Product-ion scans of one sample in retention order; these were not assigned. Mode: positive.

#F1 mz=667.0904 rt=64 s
112.0515 <5>
272.9329 <5>
540.0026 <10>
621.9651 <8>
622.0320 <100>
623.0376 <14>
624.0584 <4>

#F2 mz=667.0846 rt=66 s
112.0540 <7>
531.2003 <4>
540.0056 <10>
540.8314 <4>
622.0327 <100>
622.9601 <5>
623.0294 <15>

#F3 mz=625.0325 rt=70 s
393.9692 <4>
455.9851 <3>
475.9934 <4>
477.9892 <7>
540.0051 <14>
541.0092 <3>
558.0149 <4>
622.0292 <100>
623.0320 <26>

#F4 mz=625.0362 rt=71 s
393.9692 <3>
455.9860 <4>
475.9903 <4>
477.9882 <7>
540.0067 <15>
558.0178 <5>
622.0291 <100>
623.0306 <29>

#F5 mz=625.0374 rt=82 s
393.9699 <4>
455.9832 <4>
475.9919 <3>
477.9886 <6>
540.0036 <16>
541.0084 <3>
558.0143 <5>
622.0283 <100>
623.0307 <27>

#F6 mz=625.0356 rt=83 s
393.9687 <4>
455.9864 <3>
475.9920 <3>
477.9873 <6>
540.0059 <15>
541.0108 <4>
558.0161 <4>
622.0281 <100>
623.0326 <25>

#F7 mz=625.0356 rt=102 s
393.9738 <3>
455.9867 <4>
475.9906 <4>
477.9914 <6>
540.0075 <18>
541.0110 <4>
558.0174 <5>
622.0300 <100>
623.0313 <26>

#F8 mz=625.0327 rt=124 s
477.9901 <5>
540.0048 <16>
541.0079 <4>
558.0145 <4>
622.0295 <100>
623.0302 <30>

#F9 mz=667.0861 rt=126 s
287.9424 <4>
325.1338 <6>
455.7581 <5>
540.0012 <11>
621.9517 <8>
622.0316 <100>
623.0221 <11>
624.0414 <5>

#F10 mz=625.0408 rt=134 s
393.9696 <4>
413.9748 <3>
455.9879 <4>
475.9889 <3>
477.9842 <6>
540.0072 <16>
541.0089 <4>
558.0154 <5>
622.0291 <100>
623.0329 <27>

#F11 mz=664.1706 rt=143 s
130.0298 <7>
177.0325 <10>
261.1243 <12>
293.1001 <13>
381.0927 <7>
437.1515 <26>
438.1503 <20>
478.0041 <11>
532.5133 <8>
566.1988 <38>
567.1917 <21>
621.9293 <9>
622.0280 <100>
623.0382 <8>

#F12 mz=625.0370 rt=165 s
393.9734 <3>
455.9875 <3>
475.9919 <4>
477.9902 <7>
540.0079 <13>
541.0093 <4>
558.0184 <6>
622.0305 <100>
623.0327 <25>

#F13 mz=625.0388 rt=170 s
393.9688 <5>
455.9874 <3>
475.9891 <4>
477.9914 <7>
540.0060 <13>
541.0071 <3>
558.0135 <4>
622.0291 <100>
623.0328 <24>

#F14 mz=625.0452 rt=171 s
393.9705 <3>
455.9897 <3>
477.9903 <5>
540.0065 <14>
558.0170 <3>
622.0287 <100>
623.0316 <28>

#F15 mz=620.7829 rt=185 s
289.9486 <6>
331.9540 <6>
351.9575 <9>
353.9527 <5>
373.9668 <5>
393.9706 <17>
413.9761 <13>
415.9718 <14>
455.9859 <16>
475.9948 <16>
477.9884 <39>
540.0061 <100>
541.0089 <11>
558.0150 <28>

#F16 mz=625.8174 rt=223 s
622.0279 <66>
623.0352 <100>
624.0346 <21>

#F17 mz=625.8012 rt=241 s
540.0049 <5>
622.0274 <56>
623.0320 <100>
624.0369 <13>

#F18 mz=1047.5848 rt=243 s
460.2504 <14>
462.2668 <22>
478.2628 <12>
480.2766 <100>
481.2805 <25>
482.2779 <12>
494.2511 <10>
496.2635 <22>
497.2756 <10>
498.2848 <27>
514.2791 <16>
515.2868 <9>
516.3018 <21>
530.2799 <10>

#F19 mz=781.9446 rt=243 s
126.0225 <7>
460.2508 <9>
462.2712 <24>
463.2704 <11>
478.2631 <12>
480.2825 <100>
481.2854 <33>
482.2801 <10>
496.2745 <9>
498.2907 <26>
499.2902 <8>
514.2898 <8>
516.3061 <24>
538.2828 <17>

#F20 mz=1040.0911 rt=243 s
462.2655 <10>
480.2790 <100>
481.2841 <32>
482.2802 <23>
498.2946 <31>
514.2839 <13>
516.3018 <63>
517.2865 <18>
518.2963 <13>
538.2779 <13>
539.2841 <10>
1031.5974 <79>
1032.5918 <43>
1033.6123 <16>

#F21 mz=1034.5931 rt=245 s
126.0227 <3>
462.2684 <21>
463.2715 <7>
480.2791 <100>
481.2821 <32>
482.2798 <10>
498.2899 <22>
499.2927 <7>
516.3000 <7>
1031.5931 <6>
1032.5958 <4>

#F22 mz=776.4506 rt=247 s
126.0218 <4>
462.2686 <21>
463.2728 <7>
480.2796 <100>
481.2830 <31>
482.2817 <9>
498.2901 <24>
499.2951 <7>
516.3001 <8>

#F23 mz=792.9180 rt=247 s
126.0208 <8>
337.2519 <6>
373.2777 <6>
462.2670 <27>
463.2805 <8>
464.2683 <5>
480.0319 <4>
480.2774 <100>
481.2806 <48>
482.2840 <12>
498.2830 <8>
499.2846 <6>
500.2164 <6>
500.2764 <6>

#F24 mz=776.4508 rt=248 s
126.0211 <5>
337.2505 <3>
462.2656 <22>
463.2683 <7>
480.2756 <100>
481.2797 <31>
482.2773 <10>
498.2866 <24>
499.2904 <7>
516.2960 <9>

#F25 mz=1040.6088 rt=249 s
462.2637 <20>
480.2774 <100>
481.2765 <27>
482.2836 <15>
483.2833 <14>
498.2861 <44>
499.2967 <20>
516.2943 <34>
517.2944 <13>
538.2717 <29>
539.2880 <16>
1031.5896 <65>
1032.5842 <31>
1033.5790 <17>

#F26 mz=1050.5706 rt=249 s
355.2669 <7>
462.2687 <13>
480.2775 <100>
481.2877 <34>
482.2494 <8>
498.2841 <16>
499.3026 <11>
514.2775 <7>
516.2919 <20>
517.2939 <13>
538.2814 <10>
1031.5928 <12>
1031.6298 <12>
1032.5872 <13>

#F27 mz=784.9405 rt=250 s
126.0290 <11>
355.2620 <8>
462.2743 <32>
463.2709 <17>
478.2666 <7>
480.2737 <100>
481.2829 <50>
482.2676 <11>
498.2952 <40>
516.2997 <21>
517.3065 <9>
538.2827 <64>
539.2862 <21>
540.2844 <11>

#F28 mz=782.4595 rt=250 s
126.0210 <7>
462.2668 <17>
478.2701 <4>
480.2754 <100>
481.2729 <20>
482.2762 <6>
498.2870 <24>
499.2878 <8>
516.3043 <12>
517.3030 <9>
520.2773 <4>
533.3253 <5>
538.2866 <20>
539.2734 <9>

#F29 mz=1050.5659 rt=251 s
462.2416 <6>
480.2783 <100>
481.2864 <17>
482.2845 <9>
498.2942 <31>
499.2896 <14>
500.2816 <11>
514.2829 <10>
516.2957 <16>
517.2998 <7>
538.2899 <8>
1031.5286 <6>
1031.5914 <25>
1032.5809 <6>

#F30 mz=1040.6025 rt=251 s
462.2595 <8>
480.2766 <100>
481.2797 <33>
498.2859 <30>
499.2927 <19>
516.3007 <37>
538.2851 <37>
539.2849 <14>
1031.5875 <63>
1032.5963 <42>
1033.5713 <24>
1034.5813 <10>
1036.6156 <7>
1037.5664 <8>

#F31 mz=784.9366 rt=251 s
337.2515 <7>
462.2653 <12>
463.2791 <11>
480.2733 <100>
481.2794 <33>
482.2752 <10>
483.2826 <5>
498.2899 <28>
499.2921 <9>
516.2978 <30>
517.3013 <13>
538.2813 <65>
539.2875 <14>
540.2789 <6>

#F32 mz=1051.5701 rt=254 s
462.2688 <11>
480.2093 <10>
480.2723 <100>
481.2118 <11>
481.2803 <31>
498.2895 <31>
499.2943 <28>
516.3010 <24>
532.2999 <12>
533.3079 <19>
538.2690 <11>
538.3032 <11>
1031.5703 <10>
1031.6101 <12>

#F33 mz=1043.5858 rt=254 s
480.2760 <100>
481.2798 <38>
482.2773 <12>
498.2871 <52>
499.2924 <14>
514.2806 <11>
516.2982 <44>
517.2998 <15>
532.2942 <32>
533.3023 <17>
538.2838 <31>
1031.5934 <72>
1032.6101 <42>
1033.5989 <30>

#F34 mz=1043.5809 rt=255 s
462.2667 <7>
480.2787 <100>
481.2864 <34>
498.2902 <28>
499.2897 <12>
514.2761 <10>
516.2909 <17>
532.2948 <30>
533.3279 <10>
538.2838 <39>
1031.5911 <37>
1032.6034 <30>
1033.5859 <19>
1034.5974 <8>

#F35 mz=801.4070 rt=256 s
126.0204 <16>
461.2727 <5>
462.2685 <23>
463.2265 <6>
463.2592 <7>
480.1532 <5>
480.2780 <100>
481.2342 <7>
481.2843 <20>
482.2744 <8>
498.2809 <14>
499.2882 <7>
516.1839 <14>

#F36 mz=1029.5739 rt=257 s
462.2666 <22>
463.2702 <5>
480.2780 <100>
481.2814 <25>
482.2790 <6>
496.2722 <4>
498.2884 <29>
499.2913 <6>
516.2991 <9>

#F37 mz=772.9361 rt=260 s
460.2552 <15>
462.2714 <37>
463.2742 <10>
478.2634 <32>
479.2648 <12>
480.2794 <100>
481.2877 <30>
496.2751 <54>
497.2780 <15>
498.2906 <37>
499.2894 <14>
514.2868 <41>
515.2940 <11>
516.2990 <17>

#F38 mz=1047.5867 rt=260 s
126.0223 <18>
460.2582 <20>
478.2639 <95>
479.2629 <22>
480.2793 <54>
496.2681 <100>
497.2727 <25>
498.2859 <43>
514.2861 <82>
515.2823 <54>
520.2695 <26>
532.2956 <53>
533.2997 <21>
536.2563 <21>

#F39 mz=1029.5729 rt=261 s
462.2660 <31>
478.2625 <10>
480.2779 <96>
481.2810 <22>
496.2719 <100>
497.2776 <29>
498.2877 <56>
499.2919 <16>
514.2849 <50>
515.2928 <15>
516.3021 <41>
517.2990 <13>
1011.5737 <15>
1029.5701 <30>

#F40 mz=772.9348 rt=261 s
126.0226 <8>
337.2462 <7>
462.2684 <50>
463.2685 <12>
478.2617 <16>
480.2778 <100>
481.2803 <32>
482.2833 <17>
496.2724 <71>
497.2730 <17>
498.2827 <35>
499.2942 <10>
514.2798 <19>
516.2997 <7>

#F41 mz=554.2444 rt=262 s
126.0241 <13>
203.1962 <5>
211.1455 <7>
269.1879 <5>
328.1431 <6>
337.2458 <10>
500.2225 <7>
518.2341 <18>
519.2344 <6>
535.2100 <6>
536.2294 <51>
537.2338 <12>
552.2328 <22>
554.2441 <100>

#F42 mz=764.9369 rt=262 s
126.0215 <17>
353.2502 <7>
460.2510 <7>
462.2648 <27>
463.2683 <13>
478.2689 <12>
479.2735 <20>
480.2710 <49>
481.2776 <31>
496.2751 <100>
497.2753 <42>
498.2874 <40>
514.2673 <11>
515.2784 <6>

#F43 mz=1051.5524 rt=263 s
478.2500 <11>
480.2706 <8>
482.2684 <11>
496.2654 <100>
497.2778 <39>
498.2700 <37>
499.2846 <10>
518.2501 <32>
519.2512 <9>
533.2999 <10>
536.2780 <19>
537.2863 <8>
538.2794 <16>
1032.4904 <8>

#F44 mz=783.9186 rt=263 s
126.0215 <31>
335.2391 <9>
460.2442 <12>
462.2573 <14>
463.2736 <15>
478.2596 <27>
479.2691 <9>
480.2747 <21>
481.2830 <12>
496.2736 <100>
497.2638 <19>
498.2846 <19>
499.2823 <15>
539.2829 <10>

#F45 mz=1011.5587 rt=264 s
126.0212 <6>
337.2533 <4>
460.2436 <3>
462.2681 <14>
463.2703 <4>
478.2603 <15>
479.2643 <4>
480.2773 <30>
481.2781 <8>
496.2715 <100>
497.2741 <29>
498.2857 <71>
499.2902 <24>
500.2915 <5>

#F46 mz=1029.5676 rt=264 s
460.2513 <4>
462.2683 <7>
478.2617 <12>
479.2636 <4>
480.2780 <20>
481.2833 <5>
496.2722 <100>
497.2741 <32>
498.2849 <21>
499.2878 <6>
520.2736 <3>

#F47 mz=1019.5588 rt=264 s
478.2643 <9>
480.2754 <11>
481.2775 <6>
496.2732 <100>
497.2792 <28>
498.2856 <36>
499.2852 <14>
500.2855 <8>
514.2860 <10>
515.2891 <6>
516.3002 <10>
991.5270 <6>
993.5601 <6>
1015.5818 <7>

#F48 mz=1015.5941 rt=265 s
337.2491 <8>
462.2637 <100>
463.2668 <29>
464.2769 <30>
465.2801 <7>
478.2579 <11>
480.2748 <78>
481.2796 <23>
482.2801 <10>
496.2676 <10>
498.2842 <62>
499.2888 <19>
516.2955 <27>
517.3004 <8>

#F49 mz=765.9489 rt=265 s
337.2513 <9>
462.2659 <100>
463.2702 <32>
464.2756 <21>
465.2808 <4>
480.2765 <78>
481.2810 <23>
482.2823 <9>
498.2873 <65>
499.2925 <21>
500.2881 <7>
516.2987 <42>
517.2992 <14>
518.2973 <4>

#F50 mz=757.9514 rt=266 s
337.2570 <9>
462.2681 <100>
463.2689 <27>
464.2830 <99>
465.2854 <29>
466.2825 <8>
480.2779 <49>
481.2799 <19>
482.2850 <14>
498.2856 <37>
499.2918 <18>
500.2913 <11>
516.2922 <22>
517.3122 <7>

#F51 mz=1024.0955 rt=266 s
462.2669 <29>
463.2728 <7>
480.2782 <36>
481.2880 <11>
496.2805 <8>
498.2892 <69>
499.2931 <24>
500.2842 <8>
516.3013 <100>
517.3038 <32>
518.2911 <6>
1015.6008 <49>
1016.6030 <27>
1017.6093 <10>

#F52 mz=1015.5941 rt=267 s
337.2520 <12>
462.2109 <4>
462.2672 <100>
463.2727 <34>
464.2801 <11>
465.2729 <4>
480.2781 <80>
481.2806 <25>
482.2776 <10>
498.2897 <70>
499.2919 <20>
500.2887 <7>
516.2991 <29>
517.3022 <12>

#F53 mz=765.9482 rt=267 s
337.2504 <12>
462.2664 <100>
463.2700 <40>
464.2726 <22>
480.2768 <73>
481.2805 <23>
482.2867 <10>
498.2895 <81>
499.2915 <30>
500.2911 <7>
516.2483 <7>
516.3015 <54>
517.3010 <13>
518.2890 <5>

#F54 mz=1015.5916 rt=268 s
337.2514 <7>
462.2664 <77>
463.2681 <38>
464.2220 <7>
464.2674 <11>
480.2351 <12>
480.2804 <71>
481.2705 <18>
482.2901 <7>
498.1978 <7>
498.2872 <100>
499.2942 <20>
500.2828 <7>
516.3090 <24>

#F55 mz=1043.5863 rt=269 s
462.2615 <18>
480.2777 <41>
481.2787 <13>
498.2873 <56>
499.2858 <14>
516.2996 <59>
517.2856 <13>
518.3134 <12>
533.3232 <21>
538.2799 <20>
1031.5889 <100>
1032.5968 <54>
1033.6030 <27>
1034.5803 <12>

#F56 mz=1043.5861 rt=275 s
462.2653 <39>
480.2757 <43>
498.2888 <54>
499.3039 <18>
516.3041 <56>
517.2946 <20>
518.3114 <9>
533.3242 <23>
538.2793 <21>
1031.3856 <8>
1031.5911 <100>
1032.5957 <80>
1033.5900 <32>
1034.6091 <20>

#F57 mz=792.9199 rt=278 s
337.2552 <9>
338.2611 <9>
462.2166 <9>
462.2708 <100>
463.2697 <42>
464.2785 <17>
480.2816 <87>
481.2760 <21>
498.2905 <64>
499.3047 <15>
500.2968 <13>
516.3034 <57>
517.3055 <10>
538.2816 <11>

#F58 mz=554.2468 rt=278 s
199.1457 <1>
500.1934 <3>
518.2161 <3>
519.2203 <3>
536.2347 <14>
537.1224 <1>
537.2543 <3>
538.2378 <4>
551.2034 <2>
554.2404 <100>

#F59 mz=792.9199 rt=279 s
337.2513 <11>
462.1776 <7>
462.2688 <100>
463.2632 <24>
464.2641 <9>
480.2788 <65>
481.2879 <17>
498.2874 <53>
499.2882 <7>
500.2834 <8>
516.3042 <24>
517.3026 <8>
538.2839 <10>
554.2523 <5>

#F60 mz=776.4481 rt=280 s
337.2527 <10>
338.2524 <3>
462.2676 <100>
463.2684 <31>
464.2715 <10>
480.2785 <61>
481.2813 <16>
482.2791 <7>
498.2899 <56>
499.2888 <13>
500.2877 <9>
516.3003 <32>
517.3063 <8>

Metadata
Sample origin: Mus musculus
MS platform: maXis
Preparation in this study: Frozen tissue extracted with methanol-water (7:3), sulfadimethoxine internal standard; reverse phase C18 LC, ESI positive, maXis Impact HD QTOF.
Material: gall bladder
Health: healthy
Background: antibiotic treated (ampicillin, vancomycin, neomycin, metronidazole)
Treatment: gavage of Glycocholic acid
Extract: methanol-water (7:3)
Method: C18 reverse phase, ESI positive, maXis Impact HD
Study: Antibiotic Mice All Tissue
